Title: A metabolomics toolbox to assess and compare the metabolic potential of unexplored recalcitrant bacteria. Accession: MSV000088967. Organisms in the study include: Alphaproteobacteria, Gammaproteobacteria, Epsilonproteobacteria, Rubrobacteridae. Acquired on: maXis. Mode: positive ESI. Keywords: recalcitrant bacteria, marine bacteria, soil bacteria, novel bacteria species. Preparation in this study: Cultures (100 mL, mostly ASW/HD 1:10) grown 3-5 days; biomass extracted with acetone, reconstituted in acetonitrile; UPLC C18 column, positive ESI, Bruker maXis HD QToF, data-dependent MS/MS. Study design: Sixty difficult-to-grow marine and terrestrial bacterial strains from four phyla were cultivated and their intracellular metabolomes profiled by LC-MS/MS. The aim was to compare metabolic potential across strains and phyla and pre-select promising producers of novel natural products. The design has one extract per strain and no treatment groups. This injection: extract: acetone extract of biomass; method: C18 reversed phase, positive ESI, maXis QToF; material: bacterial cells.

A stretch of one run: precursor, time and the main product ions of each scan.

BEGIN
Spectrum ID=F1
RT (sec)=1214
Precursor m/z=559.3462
87.0447 / 132
309.2800 / 288
557.3489 / 671
559.3458 / 9999
END

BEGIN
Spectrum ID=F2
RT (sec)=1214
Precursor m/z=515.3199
309.2801 / 186
515.3201 / 9999
END

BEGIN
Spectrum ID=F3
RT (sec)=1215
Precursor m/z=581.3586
87.0442 / 150
309.2804 / 285
515.3183 / 157
579.3625 / 4533
581.3591 / 9999
END

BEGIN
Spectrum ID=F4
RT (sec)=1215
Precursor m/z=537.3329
87.0438 / 111
265.9619 / 171
309.2801 / 322
310.2824 / 95
535.3352 / 439
537.3328 / 9999
END

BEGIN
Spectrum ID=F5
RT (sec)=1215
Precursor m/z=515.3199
242.9262 / 110
309.2795 / 121
515.3198 / 9999
END

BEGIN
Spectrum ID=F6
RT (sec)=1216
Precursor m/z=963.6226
961.6404 / 259
963.6240 / 9999
END

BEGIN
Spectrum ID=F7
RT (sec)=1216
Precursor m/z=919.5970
650.4070 / 191
917.6212 / 144
919.5978 / 9999
END

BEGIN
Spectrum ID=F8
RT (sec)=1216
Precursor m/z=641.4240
639.4052 / 282
641.4236 / 9999
END

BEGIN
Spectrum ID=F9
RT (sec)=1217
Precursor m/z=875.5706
875.5720 / 9999
END

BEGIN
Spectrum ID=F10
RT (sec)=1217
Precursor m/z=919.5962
650.4048 / 129
917.6154 / 446
919.5975 / 9999
END

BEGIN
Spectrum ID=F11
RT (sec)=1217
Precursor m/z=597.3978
309.2798 / 176
595.3831 / 169
597.3983 / 9999
END

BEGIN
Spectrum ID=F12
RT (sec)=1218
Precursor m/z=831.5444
831.5457 / 9999
END

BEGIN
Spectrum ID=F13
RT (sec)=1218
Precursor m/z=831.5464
831.5454 / 9999
END

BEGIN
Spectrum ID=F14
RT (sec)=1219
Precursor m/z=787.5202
650.4074 / 260
787.5187 / 9999
END

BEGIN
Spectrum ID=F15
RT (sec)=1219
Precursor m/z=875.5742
873.5876 / 726
875.5717 / 9999
END

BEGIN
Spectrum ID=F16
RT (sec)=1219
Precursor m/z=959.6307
957.6135 / 318
959.6298 / 9999
END

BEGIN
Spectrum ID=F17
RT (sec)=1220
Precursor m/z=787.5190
650.4052 / 183
787.5186 / 9999
END

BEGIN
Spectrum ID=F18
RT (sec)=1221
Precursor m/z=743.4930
164.0087 / 237
195.0035 / 207
265.9629 / 197
575.5044 / 259
743.4921 / 9999
END

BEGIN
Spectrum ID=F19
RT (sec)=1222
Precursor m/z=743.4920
195.0038 / 378
575.5034 / 455
743.4927 / 9999
END

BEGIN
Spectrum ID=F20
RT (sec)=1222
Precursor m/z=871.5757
869.5596 / 479
871.5751 / 9999
END

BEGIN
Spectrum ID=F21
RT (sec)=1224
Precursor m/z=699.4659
90.9769 / 482
226.9512 / 1105
603.5352 / 554
699.4664 / 9999
END

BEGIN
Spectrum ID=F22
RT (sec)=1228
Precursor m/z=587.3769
586.3670 / 1136
586.8721 / 792
587.3765 / 9999
END

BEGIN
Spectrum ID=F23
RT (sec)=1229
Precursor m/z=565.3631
90.9769 / 1565
226.9520 / 5146
294.9413 / 583
362.9259 / 565
565.3647 / 9999
END

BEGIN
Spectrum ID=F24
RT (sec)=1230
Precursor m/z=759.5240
184.0741 / 1407
759.5249 / 9999
END

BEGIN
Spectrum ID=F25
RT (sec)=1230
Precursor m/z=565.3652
90.9768 / 1738
158.9643 / 511
226.9521 / 5336
362.9261 / 655
565.3646 / 9999
END

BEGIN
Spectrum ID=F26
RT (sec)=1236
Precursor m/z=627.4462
627.4451 / 9999
END

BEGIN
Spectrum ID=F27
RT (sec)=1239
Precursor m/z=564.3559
90.9769 / 1329
226.9519 / 3576
362.9283 / 539
564.3563 / 9999
END

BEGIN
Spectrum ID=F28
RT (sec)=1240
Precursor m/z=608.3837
265.9639 / 541
608.3832 / 9999
END

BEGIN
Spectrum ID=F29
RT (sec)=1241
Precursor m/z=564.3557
90.9769 / 1188
226.9523 / 3496
362.9274 / 542
564.3558 / 9999
END

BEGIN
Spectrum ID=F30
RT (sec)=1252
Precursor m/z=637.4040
199.1343 / 261
605.3976 / 211
637.4044 / 9999
END
